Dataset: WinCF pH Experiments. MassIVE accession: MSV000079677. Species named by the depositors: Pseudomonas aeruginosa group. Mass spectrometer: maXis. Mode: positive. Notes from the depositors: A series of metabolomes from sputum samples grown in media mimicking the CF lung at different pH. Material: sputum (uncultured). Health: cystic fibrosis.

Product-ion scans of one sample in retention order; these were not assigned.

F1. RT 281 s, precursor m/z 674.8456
m/z	abundance
129.1015	14
147.1033	18
188.1093	13
215.1359	16
246.1914	11
263.1404	100
271.1695	13
302.1706	14
459.2019	12
495.2686	12
600.8326	12
610.3175	12
619.9113	13
654.3405	21

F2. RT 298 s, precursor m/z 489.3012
m/z	abundance
73.0244	31
86.0971	27
93.0493	29
112.0899	29
120.0803	43
205.0109	32
256.1239	28
269.1864	30
298.1845	28
325.8536	34
413.2708	54
418.8290	28
470.2897	40
489.3018	100

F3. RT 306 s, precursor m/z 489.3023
m/z	abundance
136.0733	35
144.0095	36
200.1445	34
201.0933	44
201.1553	38
223.1615	43
229.1190	32
262.1328	38
298.1327	36
314.1794	34
347.1753	36
470.2867	49
471.2909	66
489.3005	100

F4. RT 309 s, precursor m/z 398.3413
m/z	abundance
102.0749	7
135.1175	7
138.9406	10
143.0856	7
163.1081	10
173.0810	7
194.0887	7
236.1317	7
237.1040	7
263.7286	8
276.9052	7
295.2910	8
337.1927	7
398.3421	100

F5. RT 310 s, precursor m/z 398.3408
m/z	abundance
86.0970	14
88.0782	21
109.1005	13
120.0808	23
126.1267	14
141.0692	15
160.0885	15
163.1208	16
169.1013	13
173.1306	15
219.1841	19
248.1291	13
276.9481	13
398.3418	100

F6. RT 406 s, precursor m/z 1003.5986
m/z	abundance
184.0746	23
339.2909	76
340.2908	24
478.2921	15
480.3107	30
481.3105	29
482.3560	27
483.3650	14
496.3434	26
497.3378	16
504.3542	15
518.3260	25
522.3549	100
523.3625	32

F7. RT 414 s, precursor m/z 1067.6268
m/z	abundance
85.0305	11
104.1076	17
229.0528	11
315.1702	10
438.3058	10
463.2982	11
480.3093	18
484.9619	11
522.3610	34
525.8706	10
544.3400	100
545.3424	38
547.3483	12
1065.6895	16

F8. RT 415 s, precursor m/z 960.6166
m/z	abundance
216.0640	4
339.2899	25
340.2937	6
419.2571	5
438.3011	7
462.2973	15
463.3087	6
480.3096	100
481.3125	29
482.3125	6
482.3622	17
522.3556	35
523.3609	10
544.3439	5

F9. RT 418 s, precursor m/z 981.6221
m/z	abundance
104.1077	19
291.0975	7
482.3600	10
485.2605	11
502.2960	11
503.3482	8
504.3431	9
522.3558	67
523.3602	10
544.3381	100
544.4377	8
545.3414	39
546.2656	8
546.3414	10

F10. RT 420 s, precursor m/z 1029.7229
m/z	abundance
104.1043	13
184.0725	10
480.3043	8
508.3772	24
509.3773	10
510.3599	7
522.3565	100
523.3609	22
524.3613	16
544.3403	46
545.3416	25
549.4791	8
1027.6802	11
1029.7097	11

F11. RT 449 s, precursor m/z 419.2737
m/z	abundance
104.1094	14
130.0955	14
135.1152	13
140.0338	18
155.0127	21
155.0755	16
172.9555	13
204.9610	14
224.1458	16
253.2371	13
311.2447	14
321.1451	14
373.2677	15
419.2772	100

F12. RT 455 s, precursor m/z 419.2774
m/z	abundance
93.0722	7
110.1098	4
111.0588	4
124.0434	4
142.0606	5
151.1155	4
169.9879	4
184.0770	4
217.1595	5
289.2115	4
293.1343	7
294.1340	4
355.2255	5
419.2784	100

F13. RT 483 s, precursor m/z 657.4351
m/z	abundance
163.1146	37
259.1748	19
264.2712	17
267.1240	100
268.1326	25
301.1385	19
323.1873	94
324.1923	21
377.2650	23
379.2481	17
389.2547	19
415.1748	19
471.2375	41
527.2935	33

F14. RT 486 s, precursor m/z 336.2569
m/z	abundance
96.0588	7
107.0917	11
108.0855	7
119.0493	8
143.1118	7
152.1060	18
175.0769	7
184.0772	8
194.0814	11
195.0907	27
224.1301	100
225.1324	31
295.2740	7
336.2537	25

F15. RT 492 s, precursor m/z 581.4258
m/z	abundance
85.9255	12
117.0895	19
155.0084	19
179.1120	15
184.0742	100
258.1604	13
263.1733	14
301.1474	16
302.2095	63
303.2133	23
303.2567	13
305.2480	43
395.3524	23
519.2931	14

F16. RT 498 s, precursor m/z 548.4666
m/z	abundance
81.0672	16
86.0085	17
95.0891	17
119.0900	17
121.0991	18
218.0981	17
219.1761	47
220.1800	22
270.2815	100
270.3149	25
271.2834	48
288.2895	24
447.3426	16
548.4636	80

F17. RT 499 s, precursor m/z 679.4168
m/z	abundance
109.1067	11
133.0894	8
140.1709	8
184.0728	47
191.1751	9
255.1828	9
315.1985	8
377.2836	9
401.2277	9
528.3055	10
673.9215	10
676.4073	9
677.4829	15
679.4158	100

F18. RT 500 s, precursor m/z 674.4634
m/z	abundance
184.0741	75
219.1876	36
267.1246	55
323.1864	100
324.1930	55
325.1827	25
329.2459	27
361.2694	29
379.2439	26
433.1868	49
471.2367	48
489.2513	76
527.2994	24
528.3022	24

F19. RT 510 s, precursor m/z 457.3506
m/z	abundance
86.0988	21
95.0871	11
97.0667	11
105.0688	12
111.0819	12
135.0920	12
149.0845	12
154.0597	12
201.1752	12
202.2197	13
226.2535	17
454.4975	23
455.5062	15
457.3484	100

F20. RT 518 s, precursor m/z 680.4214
m/z	abundance
145.0874	4
184.0735	22
267.1265	6
268.1259	5
286.3108	8
289.1608	5
309.1299	5
324.1942	4
333.2110	4
335.2142	7
379.2875	5
416.1725	4
527.3033	5
680.4211	100

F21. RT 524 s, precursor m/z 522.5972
m/z	abundance
98.9836	6
99.0489	4
120.0664	4
141.0502	4
184.0728	6
192.1492	4
254.2502	4
258.2820	4
263.7511	4
270.3120	4
348.3637	4
363.1255	4
520.5847	4
522.5970	100

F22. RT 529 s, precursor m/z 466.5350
m/z	abundance
85.1050	9
86.0989	11
107.0875	9
151.0838	11
161.1334	10
163.1452	10
173.1306	9
180.0698	9
184.0729	10
232.1331	9
379.2014	10
408.0655	10
464.6876	10
466.5337	100

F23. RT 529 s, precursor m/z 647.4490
m/z	abundance
184.0743	12
185.0760	2
223.1023	3
333.2752	3
335.2202	100
336.2226	27
336.2723	2
337.2251	6
376.2403	2

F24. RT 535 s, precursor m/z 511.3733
m/z	abundance
165.0558	10
175.1124	13
201.1750	8
202.1254	31
203.1098	9
220.1326	10
230.1236	15
248.1286	71
249.1343	22
266.1402	19
284.2928	11
322.2057	9
508.5470	100
509.5495	73

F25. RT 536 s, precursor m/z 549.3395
m/z	abundance
190.1183	28
217.1223	25
235.1320	22
276.1577	34
322.1719	39
332.2312	22
377.1876	22
378.2250	41
379.2366	28
437.2137	28
489.3186	51
508.5327	24
547.3621	20
549.3436	100

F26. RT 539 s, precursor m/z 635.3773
m/z	abundance
184.0762	23
223.0755	14
251.0955	32
269.1069	23
339.2906	16
460.2684	20
460.3313	14
463.2347	47
572.3883	18
575.3553	21
576.3677	18
632.4077	23
633.4012	38
635.3759	100

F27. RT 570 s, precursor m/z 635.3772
m/z	abundance
187.0744	14
205.0848	14
206.0911	18
223.0950	20
233.0830	29
251.0933	48
252.0942	16
269.1035	40
325.1696	14
459.2693	13
575.3497	39
632.4168	43
633.4163	26
635.3780	100

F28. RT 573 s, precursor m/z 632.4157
m/z	abundance
205.0876	21
211.0966	28
223.0963	27
233.0828	39
248.1284	25
251.0924	44
269.1028	34
290.1426	31
308.1508	27
381.2314	23
572.3951	35
575.3569	36
630.3996	22
632.4154	100

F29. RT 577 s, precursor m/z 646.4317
m/z	abundance
118.0869	13
205.0883	23
223.0965	46
241.1097	27
280.1574	19
283.1185	22
320.1527	17
456.2977	14
534.3074	18
584.3895	22
586.4132	18
590.3936	16
644.4166	64
646.4267	100

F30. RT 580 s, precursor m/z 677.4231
m/z	abundance
205.0819	11
279.0854	20
280.0948	12
393.1516	9
477.3196	9
505.2792	25
506.2876	14
565.2975	16
617.4050	24
674.4561	13
675.3970	8
675.4686	9
675.5058	8
677.4223	100

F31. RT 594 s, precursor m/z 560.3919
m/z	abundance
172.0806	6
197.0798	10
205.1671	6
216.0977	9
234.1136	6
236.1295	10
237.1307	6
239.0910	13
276.1234	6
388.2433	11
448.2673	18
500.3714	17
558.3766	6
560.3933	100

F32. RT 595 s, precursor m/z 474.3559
m/z	abundance
86.0953	11
125.0624	11
149.0228	21
153.0574	41
171.0672	15
249.0679	17
305.1296	64
361.1908	100
362.1981	31
362.2310	39
363.2290	19
417.3074	15
418.2586	12
474.3553	93

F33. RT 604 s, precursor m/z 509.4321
m/z	abundance
130.1612	47
136.9095	47
161.0960	52
219.1788	72
239.2391	52
242.3004	51
254.2872	80
256.2660	76
256.2975	100
282.3155	68
284.2951	49
492.5465	96
493.5495	61
507.3752	51

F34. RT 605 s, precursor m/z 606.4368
m/z	abundance
217.1252	25
258.1500	34
276.1603	100
277.1628	22
304.1537	29
322.1660	96
323.1676	51
336.1795	46
364.1747	19
434.2942	45
435.2991	17
494.3111	24
546.4236	17
606.4382	47

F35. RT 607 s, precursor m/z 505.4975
m/z	abundance
86.1006	41
97.1011	41
107.0861	57
111.1174	43
123.1158	53
161.1372	45
163.1130	88
165.1605	41
193.1673	41
245.2238	100
256.2969	50
263.2357	56
393.2247	48
431.2715	65

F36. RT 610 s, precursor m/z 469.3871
m/z	abundance
95.0899	7
123.1221	6
128.1484	5
226.2530	5
227.2546	5
242.2850	6
247.1313	5
254.2474	5
254.2899	6
390.1960	5
466.5002	17
466.5347	46
467.5357	46
469.3871	100

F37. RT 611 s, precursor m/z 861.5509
m/z	abundance
321.1306	19
415.1737	100
416.1765	25
471.2371	83
472.2419	36
527.3016	71
528.3134	33
563.2311	34
581.2347	45
582.2421	27
619.2968	22
638.3132	27
675.3527	24
693.3575	19

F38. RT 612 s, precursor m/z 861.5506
m/z	abundance
184.0733	22
415.1766	76
471.2386	76
472.2460	44
527.3004	100
528.3029	31
563.2327	34
581.2365	42
619.2861	19
637.2935	18
675.3466	18
731.4106	19
859.5424	19
861.5543	31

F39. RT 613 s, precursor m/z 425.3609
m/z	abundance
109.1008	5
121.1012	5
153.0718	5
184.0742	8
199.2221	9
205.1246	5
213.1155	5
230.2487	5
247.1372	7
324.3238	10
348.3578	6
367.3580	5
408.4571	5
425.3602	100

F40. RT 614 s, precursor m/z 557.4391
m/z	abundance
98.8768	7
117.0707	9
124.0855	6
134.8610	9
264.1191	6
283.3257	8
295.9674	8
312.2796	6
327.1931	6
466.5274	6
507.3652	6
536.5748	7
555.5148	6
557.4384	100

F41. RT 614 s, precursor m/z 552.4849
m/z	abundance
89.0608	13
110.0680	13
164.9920	12
197.1914	12
248.1374	14
262.2519	18
266.1356	12
268.3010	25
333.3051	13
493.5710	14
509.3058	14
534.5530	26
535.5633	14
550.6274	100

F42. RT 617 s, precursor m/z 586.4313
m/z	abundance
163.0768	17
167.0694	17
177.0880	24
181.0546	19
193.0504	19
195.0660	18
211.0620	34
213.0764	100
214.0765	24
229.0714	16
253.0760	23
254.0749	13
269.1377	16
309.2038	14

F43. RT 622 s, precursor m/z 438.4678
m/z	abundance
95.0859	6
101.0690	6
109.0995	6
139.1513	7
150.1322	7
214.2169	7
215.2250	6
236.0611	7
240.8403	6
242.2489	9
243.2625	6
251.0398	6
392.3580	6
438.4658	100

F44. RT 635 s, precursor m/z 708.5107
m/z	abundance
184.0742	100
185.0772	11
264.1249	8
279.0852	10
495.2694	15
496.2691	9
551.3284	24
552.3324	13
607.3926	26
608.3913	16
663.4526	37
664.4576	15
665.4606	10
706.4611	10

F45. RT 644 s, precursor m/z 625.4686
m/z	abundance
125.1107	16
133.0655	16
163.0763	42
165.0688	19
181.0511	67
181.0867	34
207.0676	20
209.0815	42
225.0753	18
235.0576	31
253.0720	100
254.0782	24
279.2321	16
289.2556	16

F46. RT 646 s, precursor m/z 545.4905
m/z	abundance
75.9355	5
80.0057	7
97.1020	7
135.0020	7
144.0740	5
181.0528	6
279.0925	6
282.2834	11
307.1152	8
363.1669	12
542.4604	7
543.4408	6
543.5696	9
545.4883	100

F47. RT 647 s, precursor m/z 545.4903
m/z	abundance
101.0732	6
124.0868	6
133.1054	6
138.0702	6
239.0914	6
282.2796	9
284.2600	8
285.2495	6
379.3134	6
475.3117	6
525.2919	7
531.4833	6
543.4449	11
545.4916	100

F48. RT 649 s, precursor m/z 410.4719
m/z	abundance
95.0917	22
101.0630	15
121.1045	15
184.0764	21
219.1706	15
242.2862	31
264.2579	15
272.3007	17
347.3233	15
361.1844	17
364.3875	17
368.3903	15
408.4626	22
410.4702	100

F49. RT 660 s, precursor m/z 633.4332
m/z	abundance
71.1056	8
101.0702	9
107.0895	8
109.0651	11
175.1135	10
180.0751	8
223.0653	8
266.2910	13
409.1776	14
412.7769	9
522.3168	10
522.3985	10
631.4933	14
633.4307	100

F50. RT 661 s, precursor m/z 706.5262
m/z	abundance
153.1037	10
184.0750	81
279.2698	13
308.3158	10
339.2870	39
340.2910	22
482.2682	11
563.5479	26
594.3978	22
595.4050	17
607.3953	20
663.4519	12
703.5181	13
706.5232	100

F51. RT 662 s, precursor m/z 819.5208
m/z	abundance
184.0759	19
255.2347	13
277.1033	15
283.1171	14
283.1650	11
299.0544	11
305.1095	11
379.1688	23
435.2050	13
436.2493	11
761.0268	11
816.5567	30
817.5591	25
819.5208	100

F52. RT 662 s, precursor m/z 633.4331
m/z	abundance
104.1113	7
165.0917	9
175.1635	6
195.0605	10
223.0626	7
224.1039	6
241.0669	7
297.1422	10
409.1778	10
465.2447	7
521.3092	18
522.3158	9
523.3223	7
633.4362	100

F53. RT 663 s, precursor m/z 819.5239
m/z	abundance
137.1095	14
184.0760	13
206.1280	18
265.1092	12
280.1594	12
283.1263	16
305.1040	14
493.8539	14
760.4977	16
761.5349	15
815.6483	12
816.5554	31
817.5684	16
819.5206	100

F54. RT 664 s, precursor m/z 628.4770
m/z	abundance
149.0602	44
177.0577	24
197.0807	41
211.0604	24
221.0446	53
223.0611	53
239.0579	100
240.0577	30
241.0715	93
242.0700	25
253.1074	25
295.1177	24
297.1333	35
321.2767	21

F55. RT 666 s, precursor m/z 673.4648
m/z	abundance
124.0878	15
135.1198	12
184.0745	33
189.1686	13
265.2091	13
281.0919	13
298.1192	15
311.2566	12
534.4850	13
561.3411	20
562.3381	13
572.4336	13
670.4710	15
673.4594	100

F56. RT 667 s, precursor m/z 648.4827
m/z	abundance
190.1235	51
226.1195	24
245.1156	28
264.2655	25
286.1442	87
287.1447	27
304.1579	76
332.2210	37
378.2280	87
379.2278	31
406.2231	100
407.2279	28
490.3542	37
648.4860	38

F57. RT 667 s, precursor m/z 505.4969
m/z	abundance
82.9899	53
88.0390	54
121.1055	58
135.1167	67
136.0804	54
143.0852	82
145.1066	54
167.9673	54
256.2923	78
397.2356	60
417.3330	55
456.3990	63
503.3882	100
503.4034	72

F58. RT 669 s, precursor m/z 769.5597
m/z	abundance
85.1001	7
111.1195	7
146.9802	9
184.0748	100
185.0777	11
195.0062	8
203.1762	6
266.1388	10
322.2106	6
365.1850	7
666.5417	8
667.5429	8
709.5110	12
767.5689	9

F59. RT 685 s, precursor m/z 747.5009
m/z	abundance
184.0753	77
185.0770	13
205.0888	12
251.0928	33
269.1033	19
361.2713	10
604.5345	7
605.5515	7
606.5579	7
687.4833	9
688.4938	6
744.5352	24
745.5408	15
747.5020	100

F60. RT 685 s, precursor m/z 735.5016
m/z	abundance
184.0740	100
193.1590	17
239.0921	34
258.1028	19
258.1561	21
279.0804	23
306.1359	25
308.1473	66
348.1420	19
478.3221	29
621.3743	20
674.4768	18
733.4838	51
735.5018	74

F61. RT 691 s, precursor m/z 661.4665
m/z	abundance
93.0713	14
117.0514	12
153.0916	13
177.1211	12
233.1992	13
273.1864	14
295.1236	13
350.8446	14
391.2882	11
454.4901	12
477.3391	16
521.4633	13
658.5048	19
661.4665	100

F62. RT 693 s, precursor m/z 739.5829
m/z	abundance
184.0753	7
233.0831	19
251.0930	65
252.0946	12
262.1416	8
269.1033	100
270.1078	11
280.1575	8
288.1241	6
290.1369	7
306.1328	12
308.1512	54
326.1580	7
381.2259	11

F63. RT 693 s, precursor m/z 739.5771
m/z	abundance
187.0795	8
223.0967	8
233.0793	14
241.0718	8
251.0920	56
269.1029	100
270.1068	16
280.1562	8
288.1254	8
290.1386	8
308.1511	30
326.1619	8
404.2036	8
572.3931	7

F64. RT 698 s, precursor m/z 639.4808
m/z	abundance
104.0686	9
105.0769	13
120.0838	9
165.0538	14
179.0693	24
180.0766	11
193.0482	10
197.0796	15
207.0669	31
211.0618	52
225.0768	100
253.0666	17
341.1919	11
341.2341	11

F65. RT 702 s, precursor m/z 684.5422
m/z	abundance
97.0569	11
143.0594	13
157.1192	12
161.0582	10
177.0550	10
197.0911	12
207.0684	10
225.0761	100
226.0789	13
243.0848	22
282.0526	11
300.1855	10
337.2003	14
467.3374	12

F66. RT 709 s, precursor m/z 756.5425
m/z	abundance
118.0870	10
184.0745	18
207.0659	7
225.0762	32
243.0878	10
320.1517	21
321.1554	9
355.0649	7
355.2134	10
363.2903	6
644.4117	9
696.5033	7
696.5451	8
756.5382	100

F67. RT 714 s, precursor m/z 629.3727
m/z	abundance
101.0691	11
117.0928	11
125.0840	12
132.1067	13
236.1713	21
239.2053	13
283.2654	11
345.2375	12
366.3546	12
429.3615	11
627.4395	12
627.4940	23
627.5651	14
629.3685	100

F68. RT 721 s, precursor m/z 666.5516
m/z	abundance
121.0647	19
157.1394	13
193.1151	13
202.1254	26
204.1397	92
248.1259	15
266.1358	14
276.1242	100
277.1272	28
294.1367	24
446.2487	39
558.3748	33
663.4774	22
664.4802	17

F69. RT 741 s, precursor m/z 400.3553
m/z	abundance
86.0970	13
104.1093	12
123.1249	14
124.0854	12
132.1005	17
145.0993	12
149.1336	14
204.0870	20
222.9538	15
242.0667	12
255.1829	13
268.2932	12
275.2799	12
400.3599	100

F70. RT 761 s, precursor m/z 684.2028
m/z	abundance
221.0842	27
225.0429	19
239.0537	17
239.0979	17
281.0493	23
313.1253	19
341.0209	22
355.0699	21
356.0722	16
359.0370	18
429.0905	100
430.0886	27
431.0932	22
684.2014	40

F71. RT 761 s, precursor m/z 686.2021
m/z	abundance
147.0659	26
221.0850	37
239.0573	30
239.0963	35
299.0639	45
341.0190	23
355.0681	96
356.0663	41
359.0266	100
360.0269	31
400.9753	26
429.0877	93
430.0917	26
431.0884	53

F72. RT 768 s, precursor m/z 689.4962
m/z	abundance
101.0692	7
111.0820	7
112.1131	7
163.9725	6
169.0822	8
175.1006	7
184.0744	12
240.0548	7
278.1504	7
297.1410	8
465.2651	7
577.3716	21
578.3774	11
689.4971	100

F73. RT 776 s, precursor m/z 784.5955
m/z	abundance
169.0540	16
173.0341	12
181.0531	15
184.0758	23
235.0976	14
279.0878	100
280.0908	12
290.1560	13
297.0970	77
299.1090	13
353.1631	51
354.1659	17
577.5109	15
677.4367	13

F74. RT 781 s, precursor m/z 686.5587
m/z	abundance
169.0489	39
169.0977	21
179.0336	27
179.0725	19
184.0745	32
195.0644	25
197.0819	25
221.0438	44
223.0600	35
224.0712	20
241.0718	100
242.0739	27
259.0832	34
314.1338	23

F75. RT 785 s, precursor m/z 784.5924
m/z	abundance
184.0770	51
187.0827	15
207.1021	15
217.0891	15
235.0962	19
261.0778	18
279.0888	91
280.0881	22
297.0986	100
298.0981	16
353.1598	71
354.1623	32
409.2225	14
784.5807	17

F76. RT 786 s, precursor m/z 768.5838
m/z	abundance
87.0254	8
99.1280	9
146.9836	21
184.0742	100
185.0778	13
203.1761	8
279.0840	12
297.0966	16
330.3287	9
396.1985	8
625.5330	9
709.5120	9
710.5203	8
768.5808	10

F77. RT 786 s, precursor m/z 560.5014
m/z	abundance
102.0727	7
151.1227	7
166.0968	8
175.1502	7
205.1188	8
249.1505	7
262.2491	10
269.2381	9
336.3677	7
374.3047	7
463.4538	7
515.4330	7
544.5173	7
560.5031	100

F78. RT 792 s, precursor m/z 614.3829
m/z	abundance
138.0564	100
168.0653	30
186.0795	21
204.0874	41
264.2686	48
282.2785	17
355.0695	26
356.0699	20
357.0713	16
366.1419	20
502.4951	28
503.4965	20
520.5055	41
612.4670	15

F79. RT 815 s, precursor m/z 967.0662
m/z	abundance
144.9938	27
193.2031	12
194.0024	12
264.1092	13
283.9314	10
292.1222	12
295.1060	10
457.1333	12
508.2337	11
727.4070	12
830.9901	10
922.0102	100
923.0123	29
924.0123	11
